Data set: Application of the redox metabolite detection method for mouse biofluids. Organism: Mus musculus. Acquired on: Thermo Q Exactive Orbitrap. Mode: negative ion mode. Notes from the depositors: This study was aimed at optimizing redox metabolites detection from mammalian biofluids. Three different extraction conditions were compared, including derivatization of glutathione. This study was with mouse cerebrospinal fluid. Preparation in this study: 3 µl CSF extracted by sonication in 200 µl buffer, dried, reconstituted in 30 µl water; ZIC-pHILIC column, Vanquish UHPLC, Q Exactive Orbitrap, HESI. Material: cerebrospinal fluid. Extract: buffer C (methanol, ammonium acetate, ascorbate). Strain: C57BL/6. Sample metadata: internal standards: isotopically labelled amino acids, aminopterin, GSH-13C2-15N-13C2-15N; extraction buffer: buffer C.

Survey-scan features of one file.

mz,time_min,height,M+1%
192.998,5.58,3.7e4,-
252.994,5.58,3.3e4,-
89.047,5.58,2.9e4,-
130.993,5.58,2.5e4,-
138.056,5.58,2.1e4,-
223.077,5.58,2.1e4,-
119.050,5.58,2.1e4,-
201.113,5.58,2.0e4,-
221.012,5.60,1.7e5,-
253.093,5.60,5.0e4,-
189.046,5.60,4.3e4,-
394.965,5.63,1.3e5,12
223.134,5.63,2.8e4,-
277.145,5.63,2.7e4,-
136.101,5.63,2.4e4,-
275.013,5.63,2.3e4,-
116.035,5.63,2.2e4,-
159.103,5.63,2.0e4,-
155.002,5.65,7.6e4,-
86.025,5.65,2.4e4,-
89.027,5.68,1.2e5,-
142.015,5.68,3.3e4,-
127.004,5.68,3.2e4,-
129.024,5.68,2.3e4,-
236.979,5.68,2.0e4,-
89.022,5.70,1.3e5,-
182.989,5.70,4.8e4,-
138.020,5.73,1.1e5,-
207.139,5.73,3.1e4,-
258.945,5.75,3.2e4,-
204.971,5.75,3.0e4,-
125.900,5.75,2.9e4,-
180.989,5.75,2.7e4,-
146.966,5.75,2.7e4,-
89.047,5.78,2.6e4,-
224.083,5.80,3.8e4,-
213.143,5.80,2.6e4,-
180.034,5.80,2.3e4,-
127.004,5.83,4.6e4,-
288.053,5.83,4.3e4,-
